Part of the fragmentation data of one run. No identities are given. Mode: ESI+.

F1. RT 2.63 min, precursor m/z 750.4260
strong (>30%): 375.0715 359.0734 229.1438
medium (5-30%): 423.2773 421.2931 395.2378 383.2373 376.0747 360.0756 347.2194 241.1399 227.1316 155.1064 109.0996

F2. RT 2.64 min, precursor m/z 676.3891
strong (>30%): 676.3937 143.0836 133.0980 131.0852 125.0926 109.0643 107.0839 105.0704 95.0500 94.0753 93.0701 91.0538 81.0674
medium (5-30%): 129.0709

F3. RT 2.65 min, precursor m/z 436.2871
strong (>30%): 351.2519 295.1677 259.2041 241.1440 229.1431
medium (5-30%): 401.2625 401.2315 313.1744 267.1717 155.1054 139.1126 121.0993 109.1001 107.0860

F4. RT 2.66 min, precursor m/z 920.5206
strong (>30%): 307.1880 229.1435 227.1299 109.1013
medium (5-30%): 461.2899 363.2237 347.2308 289.1862 273.1841 241.1434 159.1162 131.0872 119.0859 79.0564

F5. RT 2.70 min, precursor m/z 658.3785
strong (>30%): 658.3754 229.1209 157.1004 145.1021 125.0982 119.0861 109.0640 95.0492
medium (5-30%): 153.0895 131.0855 123.0816 105.0695 99.0447 83.0514

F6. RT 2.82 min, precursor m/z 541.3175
strong (>30%): 229.1226 208.1032 207.1015 191.1046 189.0905 151.1112 151.0742 109.0627 107.0850 95.0486
medium (5-30%): 203.1022 163.0732 133.0984 125.0951

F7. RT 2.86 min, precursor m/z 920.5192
strong (>30%): 347.2168 297.1628 273.1819 255.1660 255.1613 233.1503 229.1433 227.1247 135.0808 121.1008 117.0679 109.0634 97.0624 95.0855

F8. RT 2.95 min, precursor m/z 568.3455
strong (>30%): 568.3372 533.3104 185.0999 171.1156 161.0938 159.1138 149.0994 135.0802 133.1012 121.1014 119.0869 109.0996 109.0638 97.0689

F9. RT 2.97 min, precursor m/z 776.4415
strong (>30%): 776.4442 267.0864 255.1562 251.0910
medium (5-30%): 229.1352 207.0643 173.1232 153.1280 151.0744 135.0773 119.0867 109.0634 107.0821 95.0519

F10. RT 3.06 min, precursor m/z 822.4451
strong (>30%): 365.2274 301.1613 97.0658
medium (5-30%): 591.3503 575.3426 467.2631 283.1495 267.1578 209.1174 199.1321 163.1121 137.0928 119.0850 107.0860

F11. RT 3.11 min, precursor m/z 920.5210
strong (>30%): 920.5190 307.1908 273.1836 233.1550 229.1413 227.1275 137.0951 131.0835 119.0842
medium (5-30%): 383.2531 365.2331 135.0825 121.1035 107.0856

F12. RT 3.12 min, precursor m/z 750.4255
strong (>30%): 229.1432
medium (5-30%): 750.4244 519.3300 423.2731 383.2400 347.2199 273.1826 241.1432 230.1385 230.1269 173.1158 155.1072 119.0853 109.1017

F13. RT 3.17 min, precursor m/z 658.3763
strong (>30%): 229.1202 227.1276 177.1241 171.1123 159.1154 155.0779 149.0966 147.0793 143.0831 121.0659 109.0613 95.0484 83.0482 79.0560

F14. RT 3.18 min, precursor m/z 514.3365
strong (>30%): 167.1051 157.1032 149.0956 147.1181 145.1014 133.1022 131.0846 125.0941 121.1019 119.0854 109.0642 107.0852 105.0697 93.0696

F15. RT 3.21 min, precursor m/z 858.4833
strong (>30%): 858.4787 239.1672 157.1059 145.1007 135.0833 133.1018 133.0655 131.0839 125.0945 109.0981 107.0854
medium (5-30%): 239.1768 175.1128 165.0891

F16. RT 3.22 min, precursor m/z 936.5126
strong (>30%): 285.1172 273.1830 269.1735 241.1458 229.1445 199.1454 191.1072 155.1039 145.0992 135.1155 135.0817 125.0967 107.0860 95.0509

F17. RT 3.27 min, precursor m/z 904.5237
strong (>30%): 904.5294 273.1816 269.1668 241.1454 229.1409 227.1270 171.1077 137.0978 131.0872 123.0797 119.0835 95.0487 91.0540 81.0689

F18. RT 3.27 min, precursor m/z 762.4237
strong (>30%): 241.1421
medium (5-30%): 762.4235 531.3260 515.3262 435.2746 407.2341 395.2369 305.1862 273.1834 139.1141 121.0969 119.0854 93.0704 79.0537

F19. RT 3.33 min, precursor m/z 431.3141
strong (>30%): 431.3155 415.2098 135.0798 119.0847
medium (5-30%): 415.3194 413.3003 281.1381 251.1653 195.0661
weak (<5%): 415.2868 147.1182 129.0555 111.0443 107.0832

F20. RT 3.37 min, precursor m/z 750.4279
strong (>30%): 750.4230 383.2419 229.1422
medium (5-30%): 519.3272 503.3315 501.3185 423.2729 395.2454 269.1732 255.1736 241.1430 173.1167 155.1083 109.1010

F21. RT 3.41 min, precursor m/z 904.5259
strong (>30%): 904.5331 519.3332 365.2288 347.2222 307.1922 291.1952 273.1863 255.1768 241.1429 229.1419 227.1312 165.0890 157.1022 91.0552

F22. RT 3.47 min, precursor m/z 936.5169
strong (>30%): 415.2156 291.1896 255.1595 239.1382 229.1455 145.1010 139.1151 135.0822 121.1028 119.0844 107.0834 105.0691 91.0572 79.0541

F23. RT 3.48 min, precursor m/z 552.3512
strong (>30%): 552.3519 517.3253 501.3176 483.3515 483.3102 161.1349 161.0914 147.0785 145.1055 133.1012 121.0997 119.0854 109.0996 95.0871

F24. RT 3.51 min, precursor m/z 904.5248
strong (>30%): 904.5267 365.2333 347.2255 307.1904 273.1872 255.1702 241.1438 231.1391 229.1433 227.1269 159.1127 119.0844 109.1005
medium (5-30%): 93.0695

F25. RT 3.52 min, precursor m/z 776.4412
strong (>30%): 409.2569 255.1566
medium (5-30%): 527.3188 449.2966 421.2540 347.2275 273.1809 229.1467 181.1209 171.1132 157.1026 153.1263 107.0842 85.0340

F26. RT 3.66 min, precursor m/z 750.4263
strong (>30%): 229.1420
medium (5-30%): 750.4208 520.3333 503.3323 501.3310 424.2778 423.2672 376.1944 375.1955 241.1423 173.1155 159.1151 155.1043 109.0999

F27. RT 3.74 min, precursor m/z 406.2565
strong (>30%): 279.1738 235.1325
medium (5-30%): 298.1873 297.1852 280.1759 269.1867 251.1795 239.1422 236.1337 209.1312 195.1143
weak (<5%): 223.1496 221.1297 221.1225

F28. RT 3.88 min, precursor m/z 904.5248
strong (>30%): 904.5148 530.4201 383.2480 291.1980 273.1865 241.1441 229.1424 175.1107 147.1149 145.1008 123.0824 121.1016 119.0862
medium (5-30%): 149.0964

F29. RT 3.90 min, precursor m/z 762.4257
strong (>30%): 241.1431
medium (5-30%): 531.3294 515.3393 435.2724 407.2474 347.2142 273.1844 251.0984 242.1479 191.1015 167.1040 145.1011 143.1040 139.1089

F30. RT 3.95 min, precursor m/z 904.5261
strong (>30%): 530.4177 365.2308 347.2170 273.1855 229.1419 227.1224 131.0846
medium (5-30%): 531.4160 291.1937 241.1430 171.1015 157.1076 119.0869 107.0856

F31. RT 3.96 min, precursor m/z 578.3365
strong (>30%): 578.3336 446.2558 445.2555
medium (5-30%): 546.2960 545.3015 428.2374 413.2305 395.2216 314.1802 313.1776 287.1590 193.0863 121.1025 106.0397

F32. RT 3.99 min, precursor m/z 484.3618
strong (>30%): 467.3251 449.3041 433.3293 205.1588 147.1152
medium (5-30%): 391.2860 145.0987 137.0938 133.1036 125.0948 111.0780 109.1003 107.0832 95.0840

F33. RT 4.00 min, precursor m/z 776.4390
strong (>30%): 449.2912 255.1590 153.1250
medium (5-30%): 546.3528 529.3486 527.3375 419.2751 409.2550 375.1945 229.1437 181.1207 155.1051 135.1185 85.0268

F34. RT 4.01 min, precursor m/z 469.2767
strong (>30%): 451.3207 433.3139 233.1529 229.1417 229.1316 159.1180 149.0957 147.1162 131.0842 121.0985 119.0871 109.1003 107.0481 95.0854

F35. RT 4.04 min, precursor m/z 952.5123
strong (>30%): 952.5156 267.1576 241.1464 229.1425 149.1316 149.0961 147.1172 131.0858 121.1004 119.0888 109.1001 109.0642 107.0860 79.0531

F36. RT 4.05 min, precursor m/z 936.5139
strong (>30%): 936.5074 383.1448 291.1902 267.1561 229.1445 179.0675 173.1284 147.1187 133.1023 119.0848 109.1003 95.0872 95.0482 91.0545

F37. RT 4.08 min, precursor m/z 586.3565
strong (>30%): 193.0846 191.1112 187.1057 175.1108 173.1297 169.1211 149.0949 147.1200 135.0813 133.1020 121.0996 107.0874 95.0517 91.0568

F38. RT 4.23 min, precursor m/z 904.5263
strong (>30%): 365.2345 291.1978 273.1848 269.1769 241.1428 229.1432 193.1241 159.1211 149.0965 131.0858 125.0971 109.1012 105.0712 93.0696

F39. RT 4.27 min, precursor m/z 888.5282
strong (>30%): 349.2366 229.1414 203.1383 91.0531
medium (5-30%): 503.3391 307.1874 273.1842 267.1598 241.1436 184.0779 173.1232 129.0693 107.0868 81.0696

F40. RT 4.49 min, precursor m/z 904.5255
strong (>30%): 347.2196 274.1928 273.1871 269.1770 255.1709 241.1457 229.1428 189.1220 159.1172 145.1002 131.0855 119.0857 109.0994 107.0854

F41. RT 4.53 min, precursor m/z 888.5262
strong (>30%): 639.4265 503.3361 349.2392 347.2188 275.1978 273.1901 269.1741 257.1868 241.1453 239.1250 229.1404 147.1153 133.0995 109.1008

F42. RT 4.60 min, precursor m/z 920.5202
strong (>30%): 920.5221 307.1881 273.1812 241.1440 229.1425 159.1166 145.0988 133.0994 131.0846 119.0845 107.0851 105.0691 93.0693 91.0537

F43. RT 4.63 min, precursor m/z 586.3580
strong (>30%): 586.3541 173.1353 159.1201 149.0966 145.1024 133.1001 125.0980 121.0999 109.0615 107.0846 105.0704 97.0651 93.0682 91.0545

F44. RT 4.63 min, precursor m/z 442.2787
strong (>30%): 442.2834 425.3636 425.3065 425.2717 147.0832 131.0871 121.1044 105.0692 95.0487
medium (5-30%): 185.1333 161.1313 125.0606 109.0630 93.0691

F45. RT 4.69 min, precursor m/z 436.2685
strong (>30%): 313.1790
medium (5-30%): 419.2403 314.1825 295.1670
weak (<5%): 296.1694 285.1818 277.1624 267.1747 249.1632 229.1427 225.1250 209.1313 163.1112 107.0849

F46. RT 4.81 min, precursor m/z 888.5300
strong (>30%): 503.3411 349.2344 275.2005 257.1913 255.1552 241.1403 229.1365 227.1272 203.1409 161.0952 157.1015 145.1019 137.0992 133.0986

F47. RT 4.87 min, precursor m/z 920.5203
strong (>30%): 920.5170 273.1829 241.1416 229.1427 131.0846 121.1003 119.0859 109.1004 107.0852 93.0690
medium (5-30%): 257.1891 147.1165 97.0645 95.0851

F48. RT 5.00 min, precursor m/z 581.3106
strong (>30%): 313.1792 295.1689
medium (5-30%): 581.3091 314.1811 285.1882 267.1736 251.1300 233.1192 225.1264 193.0951 163.1092 143.0841 133.1004 127.0742

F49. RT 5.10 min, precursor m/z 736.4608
strong (>30%): 433.2221 265.1428 247.1315
medium (5-30%): 434.2244 415.2121 266.1470 197.0827 195.1021 183.1359 181.0854
weak (<5%): 248.1282 216.1128 169.0878 95.0483

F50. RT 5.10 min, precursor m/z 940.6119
strong (>30%): 433.2218 265.1422 247.1318
medium (5-30%): 473.3635 439.3529 434.2263 415.2088 266.1481 248.1354 237.1546 197.0781 195.1023 181.0859 169.0868

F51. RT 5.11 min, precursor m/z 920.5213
strong (>30%): 920.5153 489.3912 273.1833 269.1734 241.1457 229.1439 171.1146 159.1158 145.1006 131.0845 119.0850 109.0999 107.0848 79.0544

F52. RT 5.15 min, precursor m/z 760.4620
strong (>30%): 433.2214 265.1424 247.1325
medium (5-30%): 434.2233 415.2117 277.2132 248.1340 197.0792 181.0843
weak (<5%): 328.2443 275.1978 266.1444 216.1165 195.1044

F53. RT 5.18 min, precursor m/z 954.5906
strong (>30%): 522.3824 487.3669 487.3384 471.3426 453.3345 433.2180 265.1429 247.1318
medium (5-30%): 505.3428 469.3606 469.3504 469.3322 425.3399 109.0998

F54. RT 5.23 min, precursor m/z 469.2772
strong (>30%): 313.1793
medium (5-30%): 451.3184 433.3122 295.1688 241.1450 133.0993 121.0997 119.0852 109.0996 107.0853 95.0849 93.0683 91.0510 91.0412

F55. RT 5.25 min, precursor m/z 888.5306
strong (>30%): 349.2365 275.1996 269.1789 267.1621 241.1425 229.1474 173.1278 173.1204 133.1017 121.1029 81.0718
medium (5-30%): 503.3317 367.2522 273.1838

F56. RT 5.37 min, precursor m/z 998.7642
strong (>30%): 457.3681
medium (5-30%): 508.3994 473.3676 458.3692
weak (<5%): 509.4005 459.3687 439.3593 249.1885

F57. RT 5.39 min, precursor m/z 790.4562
strong (>30%): 790.4600 559.3632 495.2902 387.1448 301.1651 177.1316 147.1153 119.0848 109.1024
medium (5-30%): 347.2247 269.1776 267.1605 97.0633 93.0751

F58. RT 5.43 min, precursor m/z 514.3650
strong (>30%): 514.3705
medium (5-30%): 481.3216
weak (<5%): 497.3552 497.3088 496.3742 482.3290 479.3183 479.2821 454.3747 421.3434 296.1702 171.1179 121.1013 107.0850

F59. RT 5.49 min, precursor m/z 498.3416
strong (>30%): 481.2917 429.3008 413.3043 125.0932 111.0814 107.0855 85.0635
medium (5-30%): 463.3181 179.1029 159.1133 139.0742 123.0792 109.0999 95.0859

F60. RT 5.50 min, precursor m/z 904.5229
strong (>30%): 291.1976 273.1781 241.1418 229.1431 171.1148 147.0841 137.0952 129.0694 121.0992 119.0831 109.0639 107.0847 95.0863 91.0542

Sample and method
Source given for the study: eudicotyledons
Instrument: Maxis II q-TOF
Preparation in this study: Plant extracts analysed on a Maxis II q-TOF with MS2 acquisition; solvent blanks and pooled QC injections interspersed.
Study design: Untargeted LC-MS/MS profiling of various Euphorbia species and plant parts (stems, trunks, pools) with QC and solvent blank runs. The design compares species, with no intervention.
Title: Various plant parts
